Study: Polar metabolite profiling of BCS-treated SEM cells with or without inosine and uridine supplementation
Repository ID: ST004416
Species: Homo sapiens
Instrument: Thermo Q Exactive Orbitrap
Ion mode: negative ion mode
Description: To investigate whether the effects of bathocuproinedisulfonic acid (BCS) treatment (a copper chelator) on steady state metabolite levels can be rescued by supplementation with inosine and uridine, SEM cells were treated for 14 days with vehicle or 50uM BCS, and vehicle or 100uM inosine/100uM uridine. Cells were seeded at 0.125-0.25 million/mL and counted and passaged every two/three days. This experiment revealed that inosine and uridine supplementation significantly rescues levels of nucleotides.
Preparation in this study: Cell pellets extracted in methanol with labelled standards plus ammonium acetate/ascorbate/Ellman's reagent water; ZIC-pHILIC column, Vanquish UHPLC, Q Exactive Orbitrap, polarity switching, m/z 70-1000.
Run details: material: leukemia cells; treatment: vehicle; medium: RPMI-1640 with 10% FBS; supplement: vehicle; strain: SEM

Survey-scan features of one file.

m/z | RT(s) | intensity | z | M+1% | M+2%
125.901 | 973 | 2.9e4 | - | - | -
184.980 | 973 | 2.5e4 | - | - | -
365.975 | 973 | 2.0e4 | - | - | -
233.031 | 973 | 1.6e4 | - | - | -
240.871 | 974 | 2.2e4 | - | - | -
408.899 | 974 | 1.8e4 | - | - | -
80.965 | 976 | 4.8e5 | - | - | -
99.009 | 976 | 3.4e5 | - | - | -
334.003 | 976 | 2.4e4 | - | - | -
204.031 | 976 | 1.7e4 | - | - | -
366.927 | 976 | 1.7e4 | - | - | -
201.041 | 976 | 1.6e4 | - | - | -
156.909 | 976 | 1.5e4 | - | - | -
260.873 | 977 | 4.3e4 | - | - | -
95.014 | 977 | 2.1e4 | - | - | -
167.000 | 977 | 2.1e4 | - | - | -
417.031 | 977 | 2.1e4 | - | - | -
365.036 | 977 | 1.6e4 | - | - | -
145.016 | 978 | 4.0e5 | - | - | -
265.148 | 978 | 4.2e4 | - | - | -
207.013 | 978 | 3.1e4 | - | - | -
484.879 | 978 | 2.0e4 | - | - | -
391.982 | 978 | 1.8e4 | - | - | -
395.015 | 978 | 1.5e4 | - | - | -
175.018 | 979 | 4.7e4 | - | - | -
369.987 | 979 | 4.5e4 | - | - | -
175.019 | 979 | 3.7e4 | - | - | -
222.983 | 979 | 2.5e4 | - | - | -
234.872 | 979 | 2.1e4 | - | - | -
103.041 | 979 | 1.9e4 | - | - | -
394.943 | 981 | 5.0e4 | - | - | -
550.919 | 981 | 3.6e4 | - | - | -
134.917 | 981 | 2.5e4 | - | - | -
510.876 | 981 | 1.6e4 | - | - | -
235.954 | 981 | 1.5e4 | - | - | -
135.972 | 982 | 2.7e4 | - | - | -
125.037 | 982 | 2.6e4 | - | - | -
314.006 | 982 | 2.6e4 | - | - | -
206.047 | 982 | 2.3e4 | - | - | -
226.182 | 982 | 1.8e4 | - | - | -
184.992 | 982 | 1.7e4 | - | - | -
199.098 | 982 | 1.5e4 | - | - | -
194.953 | 983 | 2.0e4 | - | - | -
398.873 | 983 | 1.7e4 | - | - | -
127.041 | 983 | 1.7e4 | - | - | -
274.897 | 983 | 1.7e4 | - | - | -
145.985 | 983 | 1.7e4 | - | - | -
131.073 | 983 | 1.6e4 | - | - | -
80.965 | 984 | 5.1e5 | - | - | -
283.961 | 984 | 4.5e4 | - | - | -
261.061 | 984 | 1.9e4 | - | - | -
212.974 | 984 | 1.9e4 | - | - | -
178.016 | 984 | 1.8e4 | - | - | -
243.179 | 984 | 1.5e4 | - | - | -
127.005 | 985 | 3.2e5 | - | - | -
399.021 | 985 | 3.2e4 | - | - | -
370.944 | 985 | 1.9e4 | - | - | -
327.180 | 985 | 1.7e4 | - | - | -
350.993 | 985 | 1.5e4 | - | - | -
145.015 | 987 | 3.8e5 | - | - | -
370.869 | 987 | 2.2e4 | - | - | -
338.895 | 987 | 1.5e4 | - | - | -
136.941 | 988 | 2.7e4 | - | - | -
125.901 | 988 | 2.5e4 | - | - | -
436.828 | 988 | 2.5e4 | - | - | -
234.933 | 988 | 2.3e4 | - | - | -
228.161 | 988 | 2.1e4 | - | - | -
380.863 | 989 | 2.0e4 | - | - | -
143.036 | 989 | 1.7e4 | - | - | -
203.021 | 989 | 1.5e4 | - | - | -
99.009 | 990 | 3.4e5 | - | - | -
401.959 | 990 | 1.7e5 | 1 | 16 | 11
425.970 | 990 | 7.3e4 | - | - | -
158.977 | 990 | 6.0e4 | - | - | -
398.967 | 990 | 2.0e4 | - | - | -
184.980 | 990 | 1.7e4 | - | - | -
388.892 | 990 | 1.5e4 | - | - | -
112.989 | 992 | 1.8e5 | - | - | -
136.864 | 992 | 4.1e4 | - | - | -
339.057 | 992 | 2.2e4 | - | - | -
176.943 | 992 | 1.8e4 | - | - | -
80.965 | 993 | 4.9e5 | - | - | -
145.016 | 993 | 4.0e5 | - | - | -
111.010 | 993 | 3.6e5 | - | - | -
127.005 | 993 | 3.2e5 | - | - | -
328.925 | 993 | 1.2e5 | - | - | -
138.003 | 993 | 2.2e4 | - | - | -
175.036 | 993 | 2.1e4 | - | - | -
139.008 | 993 | 1.8e4 | - | - | -
130.089 | 993 | 1.7e4 | - | - | -
128.037 | 994 | 5.5e5 | - | - | -
193.025 | 994 | 1.9e4 | - | - | -
166.024 | 994 | 1.8e4 | - | - | -
277.144 | 994 | 1.8e4 | - | - | -
368.055 | 994 | 1.7e4 | - | - | -
167.000 | 994 | 1.6e4 | - | - | -
151.052 | 994 | 1.5e4 | - | - | -
134.866 | 995 | 8.5e4 | - | - | -
94.984 | 995 | 2.2e4 | - | - | -
335.902 | 995 | 1.9e4 | - | - | -
406.902 | 996 | 1.2e5 | 1 | 30 | -
442.962 | 996 | 4.6e4 | - | - | -
242.961 | 996 | 2.0e4 | - | - | -
201.982 | 996 | 1.7e4 | - | - | -
288.909 | 998 | 3.1e4 | - | - | -
199.135 | 998 | 1.6e4 | - | - | -
217.036 | 998 | 1.6e4 | - | - | -
128.037 | 999 | 5.1e5 | - | - | -
357.010 | 999 | 2.7e4 | - | - | -
114.935 | 999 | 1.8e4 | - | - | -
337.898 | 999 | 1.7e4 | - | - | -
191.025 | 999 | 1.6e4 | - | - | -
142.982 | 999 | 1.5e4 | - | - | -
394.943 | 1000 | 4.4e4 | - | - | -
174.985 | 1000 | 1.7e4 | - | - | -
274.950 | 1000 | 1.5e4 | - | - | -
330.922 | 1000 | 1.5e4 | - | - | -
175.018 | 1001 | 4.4e4 | - | - | -
175.019 | 1001 | 4.4e4 | - | - | -
260.929 | 1001 | 1.8e4 | - | - | -
155.011 | 1001 | 1.7e4 | - | - | -
236.912 | 1003 | 5.2e4 | - | - | -
392.863 | 1003 | 2.8e4 | - | - | -
395.172 | 1003 | 1.9e4 | - | - | -
126.906 | 1003 | 1.9e4 | - | - | -
99.009 | 1004 | 3.3e5 | - | - | -
155.073 | 1004 | 1.6e4 | - | - | -
136.005 | 1004 | 1.5e4 | - | - | -
132.869 | 1005 | 1.5e5 | - | - | -
208.935 | 1005 | 1.5e5 | - | - | -
313.931 | 1005 | 3.2e4 | - | - | -
189.041 | 1005 | 2.5e4 | - | - | -
235.954 | 1005 | 2.3e4 | - | - | -
213.187 | 1005 | 1.8e4 | - | - | -
275.041 | 1005 | 1.6e4 | - | - | -
250.145 | 1005 | 1.6e4 | - | - | -
286.912 | 1006 | 7.0e4 | - | - | -
310.902 | 1006 | 4.7e4 | - | - | -
169.099 | 1006 | 2.0e4 | - | - | -
494.860 | 1006 | 1.8e4 | - | - | -
197.997 | 1006 | 1.8e4 | - | - | -
388.892 | 1007 | 1.6e4 | - | - | -
170.083 | 1007 | 1.5e4 | - | - | -
127.005 | 1009 | 2.9e5 | - | - | -
417.031 | 1009 | 3.3e4 | - | - | -
233.031 | 1009 | 1.7e4 | - | - | -
163.063 | 1009 | 1.6e4 | - | - | -
96.960 | 1010 | 4.4e5 | - | - | -
196.980 | 1010 | 3.2e4 | - | - | -
414.845 | 1010 | 2.7e4 | - | - | -
199.098 | 1010 | 2.1e4 | - | - | -
214.072 | 1010 | 1.6e4 | - | - | -
230.986 | 1010 | 1.5e4 | - | - | -
210.932 | 1011 | 6.3e4 | - | - | -
240.881 | 1011 | 2.0e4 | - | - | -
237.872 | 1011 | 1.6e4 | - | - | -
209.935 | 1011 | 1.6e4 | - | - | -
211.146 | 1011 | 1.5e4 | - | - | -
80.965 | 1012 | 4.8e5 | - | - | -
145.016 | 1012 | 3.7e5 | - | - | -
124.989 | 1012 | 1.7e4 | - | - | -
154.052 | 1012 | 1.5e4 | - | - | -
378.871 | 1012 | 1.5e4 | - | - | -
135.031 | 1014 | 9.3e5 | - | - | -
128.037 | 1014 | 5.2e5 | - | - | -
314.886 | 1014 | 6.5e4 | - | - | -
228.000 | 1014 | 2.8e4 | - | - | -
297.883 | 1014 | 2.6e4 | - | - | -
166.045 | 1014 | 1.6e4 | - | - | -
123.058 | 1014 | 1.6e4 | - | - | -
80.965 | 1016 | 5.2e5 | - | - | -
365.975 | 1016 | 1.7e4 | - | - | -
198.987 | 1016 | 1.7e4 | - | - | -
243.180 | 1016 | 1.6e4 | - | - | -
242.904 | 1017 | 2.2e4 | - | - | -
380.047 | 1017 | 1.7e4 | - | - | -
124.005 | 1020 | 1.9e4 | - | - | -
127.005 | 1022 | 2.8e5 | - | - | -
426.991 | 1022 | 3.3e4 | - | - | -
197.997 | 1022 | 1.8e4 | - | - | -
330.980 | 1022 | 1.7e4 | - | - | -
151.995 | 1022 | 1.6e4 | - | - | -
331.031 | 1022 | 1.6e4 | - | - | -
138.021 | 1026 | 3.3e5 | - | - | -
127.005 | 1026 | 2.7e5 | - | - | -
112.989 | 1026 | 1.4e5 | - | - | -
80.965 | 1027 | 4.7e5 | - | - | -
99.009 | 1027 | 3.0e5 | - | - | -
520.810 | 1027 | 1.8e4 | - | - | -
252.994 | 1030 | 1.6e4 | - | - | -
201.078 | 1031 | 1.5e4 | - | - | -
398.966 | 1032 | 1.8e4 | - | - | -
394.755 | 1032 | 1.6e4 | - | - | -
362.867 | 1032 | 1.5e4 | - | - | -
96.960 | 1033 | 3.3e5 | - | - | -
127.005 | 1033 | 2.9e5 | - | - | -
99.009 | 1033 | 2.9e5 | - | - | -
223.029 | 1033 | 1.6e4 | - | - | -
100.986 | 1034 | 2.9e5 | - | - | -
167.000 | 1037 | 1.8e4 | - | - | -
181.960 | 1037 | 1.6e4 | - | - | -
128.037 | 1039 | 5.0e5 | - | - | -
80.965 | 1042 | 4.9e5 | - | - | -
248.927 | 1042 | 2.0e4 | - | - | -
